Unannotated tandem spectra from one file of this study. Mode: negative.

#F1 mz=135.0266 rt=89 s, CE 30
<pre>
- 75.0061 <999>
- 135.0275 <255>
</pre>

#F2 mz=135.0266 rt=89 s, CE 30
<pre>
- 75.0061 <999>
- 135.0269 <222>
</pre>

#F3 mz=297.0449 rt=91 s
<pre>
- 133.0119 <999>
- 134.0144 <32>
- 173.0059 <74>
- 191.0176 <449>
- 226.9942 <27>
- 297.0449 <29>
</pre>

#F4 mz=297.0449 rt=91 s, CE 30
<pre>
- 105.0168 <999>
</pre>

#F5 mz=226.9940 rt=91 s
<pre>
- 133.0119 <999>
- 134.0144 <32>
- 173.0061 <74>
- 191.0175 <449>
- 226.9940 <27>
</pre>

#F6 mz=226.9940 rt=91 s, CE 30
<pre>
- 99.0060 <599>
- 111.0064 <560>
- 112.9853 <999>
- 130.9808 <400>
- 158.9754 <434>
</pre>

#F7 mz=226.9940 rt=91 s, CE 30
<pre>
- 99.0061 <498>
- 111.0060 <492>
- 112.9852 <999>
- 130.9803 <349>
</pre>

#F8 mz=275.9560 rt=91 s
<pre>
- 133.0119 <999>
- 134.0144 <32>
- 226.9942 <27>
</pre>

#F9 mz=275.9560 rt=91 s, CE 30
<pre>
- 99.9229 <999>
- 171.9450 <532>
</pre>

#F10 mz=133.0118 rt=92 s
<pre>
- 129.0163 <12>
- 133.0119 <999>
</pre>

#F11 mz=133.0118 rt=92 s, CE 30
<pre>
- 71.0116 <638>
- 72.9904 <93>
- 89.0219 <68>
- 115.0008 <999>
- 133.0114 <158>
</pre>

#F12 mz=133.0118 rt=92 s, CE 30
<pre>
- 71.0115 <672>
- 72.9905 <121>
- 89.0218 <63>
- 115.0009 <999>
- 133.0111 <188>
</pre>

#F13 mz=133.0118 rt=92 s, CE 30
<pre>
- 71.0116 <659>
- 72.9905 <109>
- 89.0217 <64>
- 115.0009 <999>
- 133.0111 <195>
</pre>

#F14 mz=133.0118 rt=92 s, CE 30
<pre>
- 71.0116 <623>
- 72.9905 <93>
- 89.0218 <65>
- 96.8567 <37>
- 96.8635 <35>
- 115.0008 <999>
- 133.0113 <170>
</pre>

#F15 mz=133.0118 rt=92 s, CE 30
<pre>
- 71.0115 <705>
- 72.9905 <101>
- 89.0221 <53>
- 115.0008 <999>
- 133.0113 <188>
</pre>

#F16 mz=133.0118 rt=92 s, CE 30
<pre>
- 71.0116 <662>
- 72.9907 <110>
- 89.0219 <55>
- 115.0008 <999>
- 133.0114 <183>
</pre>

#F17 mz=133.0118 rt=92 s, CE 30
<pre>
- 71.0115 <705>
- 72.9904 <103>
- 89.0219 <57>
- 115.0009 <999>
- 133.0115 <195>
</pre>

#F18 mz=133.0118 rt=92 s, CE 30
<pre>
- 71.0116 <653>
- 72.9906 <108>
- 89.0216 <55>
- 115.0008 <999>
- 133.0112 <195>
</pre>

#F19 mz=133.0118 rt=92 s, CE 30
<pre>
- 71.0115 <640>
- 72.9906 <104>
- 89.0220 <43>
- 115.0008 <999>
- 133.0110 <166>
</pre>

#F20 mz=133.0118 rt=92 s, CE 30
<pre>
- 71.0115 <720>
- 72.9906 <124>
- 89.0218 <77>
- 115.0009 <999>
- 133.0115 <203>
</pre>

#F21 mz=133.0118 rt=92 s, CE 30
<pre>
- 71.0115 <597>
- 72.9905 <107>
- 89.0220 <54>
- 115.0007 <999>
- 133.0115 <139>
</pre>

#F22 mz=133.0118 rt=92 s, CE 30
<pre>
- 71.0115 <517>
- 72.9907 <129>
- 115.0009 <999>
- 133.0113 <161>
</pre>

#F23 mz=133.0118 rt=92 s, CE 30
<pre>
- 71.0113 <606>
- 72.9908 <139>
- 115.0007 <999>
- 133.0114 <219>
</pre>

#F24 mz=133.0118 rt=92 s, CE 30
<pre>
- 71.0115 <792>
- 96.8599 <237>
- 115.0008 <999>
- 133.0110 <170>
</pre>

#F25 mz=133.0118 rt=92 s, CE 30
<pre>
- 71.0114 <632>
- 96.8591 <111>
- 115.0007 <999>
- 133.0111 <148>
</pre>

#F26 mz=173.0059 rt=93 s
<pre>
- 133.0119 <999>
- 134.0144 <32>
- 173.0059 <74>
</pre>

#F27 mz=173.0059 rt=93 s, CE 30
<pre>
- 71.0117 <138>
- 85.0269 <226>
- 99.0063 <89>
- 102.9862 <85>
- 105.0166 <999>
- 111.0061 <317>
- 112.9852 <127>
- 142.9957 <177>
</pre>

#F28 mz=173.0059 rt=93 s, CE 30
<pre>
- 71.0118 <147>
- 85.0269 <535>
- 96.8605 <84>
- 105.0164 <999>
- 111.0060 <593>
- 112.9854 <116>
- 129.0167 <106>
- 142.9954 <242>
</pre>

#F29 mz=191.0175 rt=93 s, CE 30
<pre>
- 57.0325 <22>
- 72.9906 <43>
- 73.0270 <38>
- 85.0269 <242>
- 87.0062 <153>
- 102.9460 <91>
- 111.0060 <999>
- 117.0163 <78>
- 129.0161 <68>
- 154.9957 <94>
- 162.8898 <22>
- 173.0060 <111>
- 191.0173 <100>
</pre>

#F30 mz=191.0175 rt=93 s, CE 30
<pre>
- 72.9906 <41>
- 73.0272 <49>
- 85.0269 <234>
- 87.0061 <170>
- 102.9459 <147>
- 111.0060 <999>
- 117.0164 <76>
- 129.0164 <66>
- 146.8958 <28>
- 146.9358 <27>
- 154.9960 <93>
- 162.8902 <28>
- 173.0060 <105>
- 191.0177 <91>
</pre>

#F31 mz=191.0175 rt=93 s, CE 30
<pre>
- 58.9568 <23>
- 72.9908 <49>
- 73.0269 <35>
- 85.0269 <235>
- 87.0063 <143>
- 87.9226 <36>
- 102.9461 <326>
- 111.0060 <999>
- 117.0166 <66>
- 129.0162 <52>
- 146.8956 <53>
- 146.9354 <77>
- 154.9959 <85>
- 162.8904 <72>
- 173.0062 <105>
- 191.0175 <80>
</pre>

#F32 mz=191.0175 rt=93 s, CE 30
<pre>
- 58.9569 <31>
- 72.9909 <45>
- 73.0271 <43>
- 85.0269 <236>
- 87.0061 <169>
- 87.9227 <56>
- 102.9461 <561>
- 111.0059 <999>
- 117.0161 <92>
- 129.0155 <64>
- 146.8954 <100>
- 146.9356 <119>
- 154.9957 <92>
- 162.8906 <113>
- 173.0061 <110>
- 191.0167 <100>
</pre>

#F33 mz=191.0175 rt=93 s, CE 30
<pre>
- 58.9568 <32>
- 72.9904 <61>
- 73.0268 <31>
- 85.0268 <241>
- 87.0061 <154>
- 87.9227 <57>
- 96.8607 <27>
- 102.9460 <639>
- 111.0059 <999>
- 117.0165 <86>
- 129.0167 <60>
- 146.8956 <105>
- 146.9356 <153>
- 154.9958 <94>
- 162.8899 <122>
- 173.0061 <108>
- 191.0169 <113>
</pre>

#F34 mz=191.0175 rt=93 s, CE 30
<pre>
- 58.9569 <31>
- 72.9906 <40>
- 85.0268 <235>
- 87.0061 <168>
- 87.9226 <98>
- 102.9461 <781>
- 111.0060 <999>
- 117.0165 <80>
- 129.0164 <75>
- 146.8957 <125>
- 146.9356 <185>
- 154.9950 <90>
- 162.8902 <125>
- 173.0067 <105>
- 191.0173 <89>
</pre>

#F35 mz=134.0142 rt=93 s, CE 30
<pre>
- 72.0146 <416>
- 96.8577 <208>
- 116.0043 <999>
- 134.0149 <229>
</pre>

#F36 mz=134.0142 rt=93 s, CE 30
<pre>
- 72.0150 <503>
- 116.0041 <999>
- 134.0145 <215>
</pre>

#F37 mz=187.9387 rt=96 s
<pre>
- 128.9564 <22>
- 133.0118 <999>
- 134.0141 <24>
- 135.0264 <21>
- 142.9957 <24>
- 158.9756 <82>
- 161.0422 <21>
- 173.0059 <84>
- 174.9533 <125>
- 178.9747 <21>
- 179.0532 <94>
- 187.9386 <37>
</pre>

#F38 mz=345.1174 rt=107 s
<pre>
- 323.1334 <999>
- 324.1370 <110>
- 325.1381 <22>
- 345.1175 <872>
</pre>

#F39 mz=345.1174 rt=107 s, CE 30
<pre>
- 72.8236 <927>
- 96.8627 <999>
</pre>

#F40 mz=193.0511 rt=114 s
<pre>
- 193.0513 <999>
</pre>

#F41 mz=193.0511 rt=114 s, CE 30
<pre>
- 90.9307 <105>
- 103.0196 <34>
- 105.0352 <999>
- 148.8973 <31>
- 164.8924 <49>
- 193.0515 <124>
</pre>

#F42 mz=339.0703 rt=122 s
<pre>
- 339.0703 <999>
</pre>

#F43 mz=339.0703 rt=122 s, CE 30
<pre>
- 177.0166 <999>
</pre>

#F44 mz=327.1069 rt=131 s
<pre>
- 327.1071 <999>
</pre>

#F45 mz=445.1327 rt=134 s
<pre>
- 445.1330 <999>
</pre>

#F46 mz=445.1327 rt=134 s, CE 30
<pre>
- 445.1333 <999>
</pre>

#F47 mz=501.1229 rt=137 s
<pre>
- 501.1229 <999>
</pre>

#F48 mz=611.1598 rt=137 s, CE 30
<pre>
- 72.2906 <659>
- 96.8594 <999>
</pre>

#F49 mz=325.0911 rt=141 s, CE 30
<pre>
- 119.0473 <590>
- 163.0370 <999>
</pre>

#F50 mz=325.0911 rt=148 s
<pre>
- 325.0911 <999>
</pre>

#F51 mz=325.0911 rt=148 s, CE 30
<pre>
- 145.0262 <999>
</pre>
